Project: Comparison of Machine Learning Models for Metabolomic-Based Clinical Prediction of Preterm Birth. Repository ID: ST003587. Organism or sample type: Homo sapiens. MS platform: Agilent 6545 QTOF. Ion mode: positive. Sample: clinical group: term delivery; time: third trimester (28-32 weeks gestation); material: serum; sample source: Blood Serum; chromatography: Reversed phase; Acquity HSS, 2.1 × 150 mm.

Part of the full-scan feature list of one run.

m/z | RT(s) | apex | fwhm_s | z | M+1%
98.026 | 102 | 4.7e2 | 5 | - | -
314.121 | 102 | 4.3e2 | 8 | - | -
237.035 | 102 | 1.2e3 | 6 | - | -
175.060 | 102 | 2.2e3 | 6 | - | -
198.149 | 102 | 1.2e3 | 5 | - | -
88.076 | 102 | 1.1e3 | 4 | - | -
116.013 | 102 | 7.7e2 | 5 | - | -
165.063 | 102 | 6.7e2 | 5 | - | -
203.053 | 102 | 6.7e2 | 7 | - | -
168.063 | 103 | 2.2e3 | 6 | - | -
323.064 | 103 | 7.0e2 | 6 | - | -
96.044 | 103 | 5.3e2 | 4 | - | -
146.118 | 103 | 4.9e2 | 5 | - | -
102.001 | 103 | 4.9e2 | 4 | - | -
179.079 | 104 | 6.8e2 | 7 | - | -
247.112 | 104 | 4.6e2 | 5 | - | -
214.077 | 104 | 4.5e2 | 5 | - | -
246.103 | 105 | 1.4e3 | 7 | - | -
188.128 | 105 | 5.2e2 | 4 | - | -
219.054 | 105 | 4.8e2 | 4 | - | -
115.075 | 106 | 8.8e2 | 5 | - | -
133.052 | 106 | 7.0e2 | 6 | - | -
261.094 | 106 | 4.9e2 | 10 | - | -
217.039 | 106 | 4.8e2 | 7 | - | -
124.991 | 107 | 1.4e3 | 5 | - | -
97.991 | 107 | 4.9e2 | 4 | - | -
184.028 | 107 | 4.8e2 | 5 | - | -
109.023 | 107 | 4.2e2 | 4 | - | -
95.026 | 107 | 2.6e3 | 6 | - | -
293.090 | 107 | 8.1e2 | 4 | - | -
168.123 | 107 | 1.0e3 | 6 | - | -
141.049 | 107 | 7.5e2 | 5 | - | -
303.036 | 107 | 6.3e2 | 5 | - | -
252.039 | 108 | 4.0e2 | 3 | - | -
169.058 | 108 | 6.0e2 | 7 | - | -
89.060 | 108 | 4.9e2 | 5 | - | -
189.052 | 108 | 9.6e2 | 6 | - | -
201.074 | 109 | 1.6e3 | 7 | - | -
153.066 | 109 | 1.1e3 | 6 | - | -
91.505 | 110 | 4.1e2 | 12 | - | -
193.997 | 110 | 1.3e3 | 51 | - | -
88.932 | 110 | 8.9e2 | 91 | - | -
125.069 | 111 | 1.3e3 | 5 | - | -
293.147 | 111 | 1.2e3 | 7 | - | -
275.110 | 111 | 7.6e2 | 10 | - | -
147.052 | 111 | 5.3e2 | 5 | - | -
103.087 | 111 | 1.4e3 | 4 | - | -
167.013 | 111 | 4.8e2 | 21 | - | -
269.113 | 111 | 6.3e2 | 7 | - | -
246.206 | 111 | 5.7e2 | 8 | - | -
217.154 | 112 | 1.5e3 | 14 | - | -
187.058 | 112 | 1.2e3 | 6 | - | -
259.078 | 112 | 8.0e2 | 9 | - | -
269.185 | 112 | 8.9e2 | 8 | - | -
235.035 | 113 | 2.0e3 | 4 | - | -
210.074 | 113 | 1.1e3 | 7 | - | -
133.033 | 113 | 7.1e2 | 4 | - | -
157.047 | 113 | 2.1e3 | 5 | - | -
196.095 | 113 | 1.5e3 | 6 | - | -
223.105 | 113 | 1.5e3 | 9 | - | -
107.524 | 113 | 4.1e2 | 5 | - | -
116.017 | 113 | 9.9e2 | 5 | - | -
137.998 | 113 | 4.6e2 | 4 | - | -
219.018 | 114 | 5.9e2 | 10 | - | -
149.038 | 114 | 6.6e2 | 5 | - | -
273.094 | 115 | 8.9e2 | 10 | - | -
91.505 | 115 | 4.4e2 | 16 | - | -
171.020 | 115 | 2.5e3 | 5 | - | -
119.090 | 115 | 4.2e2 | 10 | - | -
116.070 | 116 | 7.6e2 | 5 | - | -
184.094 | 116 | 5.4e2 | 12 | - | -
217.038 | 116 | 7.7e2 | 5 | - | -
418.192 | 117 | 1.7e3 | 6 | 1 | 18
231.017 | 117 | 1.2e3 | 6 | - | -
181.058 | 117 | 7.2e2 | 5 | - | -
138.053 | 117 | 5.9e2 | 6 | - | -
90.091 | 117 | 9.6e2 | 10 | - | -
331.069 | 117 | 4.4e2 | 3 | - | -
239.078 | 117 | 4.2e2 | 5 | - | -
159.077 | 117 | 4.2e2 | 4 | - | -
277.059 | 117 | 1.1e3 | 5 | - | -
124.991 | 117 | 1.1e3 | 6 | - | -
147.003 | 118 | 2.8e3 | 6 | - | -
166.039 | 118 | 1.2e3 | 3 | - | -
100.076 | 118 | 1.2e3 | 10 | - | -
182.079 | 118 | 7.6e2 | 7 | - | -
242.011 | 118 | 6.3e2 | 5 | - | -
113.523 | 118 | 2.6e3 | 5 | - | -
204.123 | 118 | 1.0e3 | 5 | - | -
359.067 | 118 | 8.2e2 | 4 | - | -
226.038 | 118 | 5.6e2 | 5 | - | -
93.010 | 118 | 8.0e2 | 6 | - | -
139.007 | 118 | 5.2e2 | 7 | - | -
114.025 | 118 | 4.8e2 | 5 | - | -
225.073 | 118 | 4.6e2 | 6 | - | -
321.141 | 119 | 5.6e2 | 10 | - | -
252.999 | 119 | 4.4e2 | 5 | - | -
239.175 | 119 | 4.4e2 | 7 | - | -
151.036 | 119 | 4.2e2 | 8 | - | -
152.107 | 119 | 4.6e2 | 4 | - | -
253.118 | 120 | 6.7e2 | 5 | - | -
183.063 | 120 | 8.1e2 | 6 | - | -
181.133 | 120 | 4.9e2 | 8 | - | -
246.103 | 121 | 1.7e3 | 7 | - | -
246.133 | 121 | 7.5e2 | 10 | - | -
262.128 | 121 | 4.8e2 | 11 | - | -
289.125 | 121 | 5.3e2 | 15 | - | -
195.063 | 122 | 5.3e2 | 5 | - | -
88.510 | 122 | 4.3e2 | 31 | - | -
234.133 | 123 | 8.5e2 | 14 | - | -
155.069 | 123 | 4.4e2 | 5 | - | -
144.048 | 124 | 1.5e3 | 4 | - | -
122.097 | 124 | 7.6e2 | 9 | - | -
159.065 | 125 | 4.6e2 | 6 | - | -
170.154 | 125 | 5.4e2 | 8 | - | -
294.154 | 125 | 1.7e3 | 5 | 1 | 15
88.075 | 125 | 8.8e2 | 7 | - | -
189.043 | 127 | 1.9e3 | 5 | - | -
127.073 | 127 | 1.2e3 | 6 | - | -
118.046 | 127 | 4.3e2 | 4 | - | -
69.994 | 128 | 4.5e2 | 8 | - | -
156.027 | 128 | 1.3e3 | 5 | - | -
328.102 | 128 | 5.5e2 | 7 | - | -
215.089 | 128 | 1.1e3 | 12 | - | -
156.063 | 129 | 9.1e2 | 4 | - | -
242.100 | 129 | 7.2e2 | 8 | - | -
350.084 | 129 | 2.8e3 | 6 | 1 | 15
187.094 | 129 | 2.8e3 | 5 | - | -
222.113 | 129 | 4.4e2 | 5 | - | -
124.076 | 130 | 5.5e2 | 6 | - | -
183.529 | 130 | 5.2e2 | 8 | - | -
101.060 | 130 | 7.7e2 | 5 | - | -
232.088 | 130 | 4.4e2 | 6 | - | -
227.052 | 130 | 8.5e2 | 7 | - | -
203.089 | 130 | 5.7e2 | 6 | - | -
240.084 | 131 | 9.8e2 | 8 | - | -
163.034 | 131 | 4.5e2 | 5 | - | -
132.053 | 132 | 6.2e2 | 5 | - | -
267.134 | 132 | 1.1e3 | 5 | - | -
210.074 | 132 | 5.0e2 | 6 | - | -
212.000 | 132 | 4.9e2 | 6 | - | -
99.044 | 132 | 1.4e3 | 5 | - | -
186.074 | 132 | 6.1e2 | 6 | - | -
299.047 | 132 | 5.1e2 | 4 | - | -
155.001 | 133 | 2.5e3 | 6 | - | -
139.036 | 133 | 1.5e3 | 8 | - | -
247.049 | 133 | 1.2e3 | 5 | - | -
277.065 | 133 | 5.1e2 | 2 | - | -
201.074 | 133 | 5.0e2 | 8 | - | -
124.028 | 133 | 1.5e3 | 6 | - | -
98.518 | 133 | 1.1e3 | 6 | - | -
320.095 | 133 | 7.3e2 | 7 | - | -
228.067 | 134 | 6.5e2 | 7 | - | -
216.196 | 134 | 5.1e2 | 8 | - | -
98.060 | 134 | 4.9e2 | 5 | - | -
88.510 | 135 | 4.9e2 | 17 | - | -
157.047 | 135 | 2.3e3 | 5 | - | -
113.060 | 135 | 6.8e2 | 4 | - | -
168.065 | 135 | 5.5e2 | 9 | - | -
193.045 | 136 | 6.4e2 | 5 | - | -
247.129 | 136 | 6.0e2 | 6 | - | -
204.123 | 136 | 5.7e2 | 6 | - | -
275.110 | 136 | 5.0e2 | 9 | - | -
233.033 | 137 | 5.5e2 | 4 | - | -
228.969 | 138 | 5.7e2 | 21 | - | -
61.008 | 139 | 1.3e3 | 31 | - | -
88.075 | 139 | 4.0e2 | 4 | - | -
164.921 | 140 | 6.4e2 | 38 | - | -
130.086 | 140 | 2.6e3 | 11 | - | -
156.063 | 141 | 1.7e3 | 6 | - | -
149.021 | 141 | 6.3e2 | 6 | - | -
90.008 | 141 | 6.7e2 | 56 | - | -
142.939 | 142 | 5.2e2 | 37 | - | -
194.117 | 142 | 4.8e2 | 8 | - | -
155.068 | 142 | 6.6e2 | 7 | - | -
177.949 | 143 | 4.0e2 | 23 | - | -
164.032 | 143 | 8.5e2 | 6 | - | -
106.004 | 143 | 4.5e2 | 39 | - | -
81.521 | 144 | 1.1e3 | 40 | - | -
305.085 | 144 | 6.2e2 | 8 | - | -
229.104 | 144 | 6.0e2 | 14 | - | -
182.079 | 145 | 5.0e2 | 10 | - | -
111.092 | 146 | 1.2e3 | 4 | - | -
202.144 | 146 | 5.3e2 | 7 | - | -
136.076 | 147 | 9.3e2 | 5 | - | -
275.109 | 147 | 6.9e2 | 6 | - | -
192.065 | 147 | 6.4e2 | 6 | - | -
227.187 | 147 | 1.1e3 | 6 | - | -
201.074 | 147 | 7.9e2 | 7 | - | -
224.090 | 147 | 6.3e2 | 6 | - | -
163.034 | 147 | 2.7e3 | 5 | - | -
209.092 | 147 | 2.5e3 | 6 | 1 | 16
164.069 | 147 | 4.0e2 | 8 | - | -
215.052 | 148 | 1.7e3 | 10 | - | -
216.123 | 148 | 6.2e2 | 6 | - | -
141.052 | 148 | 4.6e2 | 4 | - | -
234.133 | 148 | 2.2e3 | 7 | - | -
195.082 | 149 | 2.0e3 | 18 | - | -
243.083 | 149 | 1.3e3 | 9 | - | -
169.047 | 149 | 1.9e3 | 6 | - | -
226.105 | 149 | 4.0e2 | 8 | - | -
247.105 | 150 | 4.7e2 | 16 | - | -
168.063 | 150 | 9.3e2 | 7 | - | -
225.123 | 151 | 1.2e3 | 8 | - | -
172.097 | 151 | 8.7e2 | 9 | - | -
119.072 | 152 | 4.4e2 | 6 | - | -
149.059 | 152 | 2.4e3 | 6 | - | -
188.069 | 152 | 1.8e3 | 5 | 1 | 23
91.054 | 152 | 1.3e3 | 7 | - | -
283.165 | 152 | 7.9e2 | 12 | - | -
239.089 | 152 | 5.6e2 | 8 | - | -
107.049 | 152 | 2.8e3 | 6 | - | -
210.050 | 152 | 1.7e3 | 6 | - | -
93.070 | 152 | 7.7e2 | 7 | - | -
105.069 | 152 | 6.5e2 | 7 | - | -
191.079 | 152 | 4.6e2 | 6 | - | -
102.046 | 153 | 6.3e2 | 5 | - | -
77.039 | 153 | 1.2e3 | 5 | - | -
250.038 | 153 | 7.0e2 | 5 | - | -
118.065 | 153 | 4.9e2 | 4 | - | -
328.138 | 153 | 8.8e2 | 14 | - | -
296.080 | 153 | 4.2e2 | 5 | - | -
306.150 | 154 | 1.0e3 | 28 | - | -
175.108 | 155 | 8.7e2 | 6 | - | -
98.060 | 155 | 6.4e2 | 7 | - | -
205.016 | 156 | 4.7e2 | 4 | - | -
118.047 | 156 | 1.4e3 | 5 | - | -
124.065 | 156 | 4.5e2 | 4 | - | -
92.536 | 156 | 1.6e3 | 5 | - | -
87.081 | 156 | 1.3e3 | 5 | - | -
273.094 | 156 | 5.9e2 | 9 | - | -
193.046 | 156 | 5.2e2 | 14 | - | -
113.060 | 157 | 6.3e2 | 6 | - | -
233.033 | 157 | 5.9e2 | 4 | - | -
222.128 | 157 | 7.8e2 | 7 | - | -
262.084 | 157 | 5.1e2 | 9 | - | -
167.068 | 157 | 5.8e2 | 12 | - | -
229.068 | 158 | 1.0e3 | 9 | - | -
184.029 | 158 | 7.3e2 | 5 | - | -
224.090 | 158 | 8.1e2 | 7 | - | -
90.029 | 158 | 7.3e2 | 6 | - | -
221.090 | 158 | 5.1e2 | 12 | - | -
199.058 | 159 | 2.3e3 | 6 | - | -
221.127 | 159 | 7.0e2 | 4 | - | -
159.065 | 159 | 4.6e2 | 6 | - | -
191.068 | 159 | 5.0e2 | 6 | - | -
237.107 | 159 | 4.9e2 | 6 | - | -
187.057 | 159 | 1.0e3 | 6 | - | -
240.101 | 159 | 7.9e2 | 9 | - | -
215.125 | 159 | 4.2e2 | 6 | - | -
158.118 | 161 | 1.3e3 | 5 | - | -
173.080 | 161 | 9.2e2 | 9 | - | -
216.055 | 161 | 5.1e2 | 8 | - | -
90.091 | 161 | 2.5e3 | 8 | - | -
186.957 | 161 | 9.0e2 | 106 | - | -
204.123 | 162 | 5.7e2 | 6 | - | -
114.092 | 162 | 1.3e3 | 8 | - | -
271.074 | 162 | 1.0e3 | 7 | - | -
211.058 | 162 | 5.3e2 | 12 | - | -
285.178 | 162 | 2.0e3 | 5 | - | -
106.042 | 162 | 5.8e2 | 7 | - | -
125.071 | 163 | 2.3e3 | 5 | - | -
190.143 | 163 | 5.6e2 | 4 | - | -
152.069 | 163 | 4.9e2 | 15 | - | -
96.961 | 163 | 6.5e2 | 106 | - | -
169.084 | 164 | 8.3e2 | 10 | - | -
170.081 | 164 | 6.0e2 | 7 | - | -
186.074 | 165 | 1.2e3 | 5 | - | -
326.243 | 165 | 7.5e2 | 5 | - | -
180.102 | 165 | 4.1e2 | 5 | - | -
146.041 | 166 | 5.2e2 | 6 | - | -
139.076 | 166 | 1.9e3 | 5 | - | -
187.094 | 166 | 9.2e2 | 5 | - | -
179.068 | 166 | 4.5e2 | 4 | - | -
279.132 | 166 | 4.1e2 | 6 | - | -
217.104 | 166 | 6.9e2 | 7 | - | -
139.007 | 166 | 5.0e2 | 4 | - | -
125.060 | 167 | 1.0e3 | 5 | - | -
97.065 | 167 | 6.6e2 | 5 | - | -
100.018 | 167 | 6.2e2 | 4 | - | -
245.033 | 167 | 4.1e2 | 4 | - | -
158.003 | 167 | 1.3e3 | 116 | - | -
120.531 | 167 | 8.6e2 | 5 | - | -
195.063 | 167 | 6.4e2 | 5 | - | -
319.135 | 167 | 4.4e2 | 6 | - | -
334.173 | 168 | 1.4e3 | 5 | - | -
295.128 | 168 | 6.7e2 | 4 | - | -
224.128 | 169 | 4.6e2 | 9 | - | -
322.145 | 169 | 4.4e2 | 5 | - | -
239.089 | 169 | 7.5e2 | 6 | - | -
185.042 | 169 | 1.0e3 | 5 | - | -
321.141 | 170 | 2.2e3 | 5 | - | -
307.162 | 170 | 1.3e3 | 5 | - | -
164.069 | 170 | 1.0e3 | 7 | - | -
299.159 | 170 | 9.4e2 | 5 | - | -
205.095 | 170 | 6.7e2 | 6 | - | -
202.144 | 170 | 1.7e3 | 4 | - | -
216.123 | 170 | 1.6e3 | 4 | - | -
147.053 | 170 | 1.2e3 | 6 | - | -
263.080 | 170 | 4.2e2 | 4 | - | -
240.085 | 171 | 7.6e2 | 6 | - | -
269.150 | 171 | 4.1e2 | 8 | - | -
185.078 | 171 | 1.7e3 | 6 | - | -
320.157 | 171 | 1.1e3 | 5 | - | -
176.070 | 171 | 4.2e2 | 5 | - | -
130.065 | 172 | 4.1e2 | 10 | - | -
171.063 | 172 | 2.4e3 | 4 | - | -
224.090 | 172 | 1.0e3 | 6 | - | -
221.090 | 172 | 7.4e2 | 5 | - | -
215.089 | 172 | 9.3e2 | 4 | - | -
69.993 | 172 | 4.0e2 | 7 | - | -
167.068 | 173 | 2.0e3 | 5 | - | -
152.107 | 173 | 4.0e2 | 2 | - | -
217.087 | 173 | 6.6e2 | 3 | - | -
167.013 | 173 | 4.4e2 | 79 | - | -
123.092 | 174 | 1.1e3 | 18 | - | -
241.104 | 174 | 4.1e2 | 7 | - | -
244.154 | 174 | 1.4e3 | 3 | - | -
289.126 | 174 | 5.5e2 | 6 | - | -
200.071 | 174 | 7.6e2 | 4 | - | -
437.311 | 174 | 4.6e2 | 3 | - | -
212.128 | 174 | 4.4e2 | 10 | - | -
302.147 | 175 | 1.1e3 | 4 | - | -
319.137 | 175 | 6.9e2 | 5 | - | -
209.079 | 176 | 9.3e2 | 5 | - | -
227.125 | 176 | 4.2e2 | 3 | - | -
102.092 | 176 | 2.5e3 | 4 | - | -
104.008 | 176 | 6.5e2 | 123 | - | -
107.542 | 176 | 6.2e2 | 4 | - | -
172.133 | 176 | 5.6e2 | 4 | - | -
164.069 | 177 | 1.3e3 | 4 | - | -
212.149 | 177 | 6.2e2 | 4 | - | -
219.054 | 177 | 2.1e3 | 4 | - | -
101.950 | 177 | 8.8e2 | 67 | - | -
233.077 | 177 | 5.3e2 | 3 | - | -
126.091 | 177 | 4.6e2 | 4 | - | -
117.039 | 178 | 2.6e3 | 3 | - | -
181.047 | 178 | 2.1e3 | 5 | - | -
87.028 | 178 | 5.1e2 | 3 | - | -
133.052 | 178 | 4.7e2 | 4 | - | -
116.070 | 178 | 2.0e3 | 5 | - | -
108.081 | 178 | 5.8e2 | 5 | - | -
273.094 | 179 | 1.2e3 | 5 | - | -
379.711 | 179 | 9.2e2 | 3 | 2 | 30
188.032 | 179 | 8.3e2 | 5 | - | -
180.064 | 179 | 7.7e2 | 13 | - | -
125.107 | 179 | 2.3e3 | 4 | - | -
206.139 | 179 | 1.7e3 | 3 | - | -
242.100 | 179 | 7.0e2 | 5 | - | -
155.068 | 179 | 5.4e2 | 12 | - | -
220.117 | 179 | 4.9e2 | 3 | - | -
395.178 | 179 | 6.4e2 | 5 | - | -
170.045 | 180 | 7.5e2 | 4 | - | -
231.084 | 180 | 1.8e3 | 4 | - | -
192.027 | 180 | 8.9e2 | 4 | - | -
195.063 | 180 | 4.0e2 | 4 | - | -
95.013 | 180 | 6.1e2 | 4 | - | -
245.099 | 181 | 2.2e3 | 4 | - | -
207.024 | 181 | 6.7e2 | 4 | - | -
178.123 | 181 | 6.1e2 | 18 | - | -
101.006 | 181 | 4.4e2 | 3 | - | -
437.311 | 181 | 1.1e3 | 4 | - | -
121.521 | 181 | 7.0e2 | 4 | - | -
249.064 | 181 | 4.8e2 | 3 | - | -
289.125 | 181 | 7.0e2 | 5 | - | -
305.120 | 181 | 6.1e2 | 6 | - | -
111.044 | 181 | 5.6e2 | 4 | - | -
247.012 | 181 | 4.8e2 | 2 | - | -
380.094 | 182 | 5.4e2 | 3 | - | -
128.951 | 182 | 1.2e3 | 256 | - | -
249.159 | 182 | 4.2e2 | 3 | - | -
173.078 | 182 | 2.1e3 | 4 | - | -
226.105 | 182 | 1.7e3 | 5 | - | -
147.031 | 182 | 1.1e3 | 108 | - | -
211.144 | 182 | 6.8e2 | 3 | - | -
231.120 | 182 | 6.7e2 | 4 | - | -
110.060 | 183 | 5.1e2 | 10 | - | -
254.099 | 183 | 6.2e2 | 5 | - | -
167.068 | 184 | 1.5e3 | 5 | - | -
192.064 | 184 | 8.9e2 | 4 | - | -
238.107 | 184 | 5.4e2 | 7 | - | -
257.099 | 184 | 1.5e3 | 9 | - | -
183.073 | 184 | 8.6e2 | 3 | - | -
176.073 | 184 | 8.2e2 | 5 | - | -
130.527 | 184 | 5.1e2 | 2 | - | -
215.089 | 184 | 8.9e2 | 4 | - | -
257.149 | 184 | 8.6e2 | 4 | - | -
279.132 | 184 | 7.1e2 | 6 | - | -
151.040 | 184 | 5.9e2 | 3 | - | -
233.070 | 184 | 5.7e2 | 4 | - | -
95.086 | 184 | 4.9e2 | 3 | - | -
241.104 | 184 | 4.6e2 | 8 | - | -
190.048 | 185 | 5.4e2 | 3 | - | -
229.068 | 185 | 2.7e3 | 3 | - | -
182.079 | 185 | 1.3e3 | 6 | - | -
90.976 | 185 | 5.0e2 | 82 | - | -
225.110 | 185 | 4.5e2 | 4 | - | -
201.074 | 185 | 2.2e3 | 5 | - | -
239.089 | 185 | 2.1e3 | 2 | - | -
376.232 | 185 | 1.1e3 | 3 | - | -
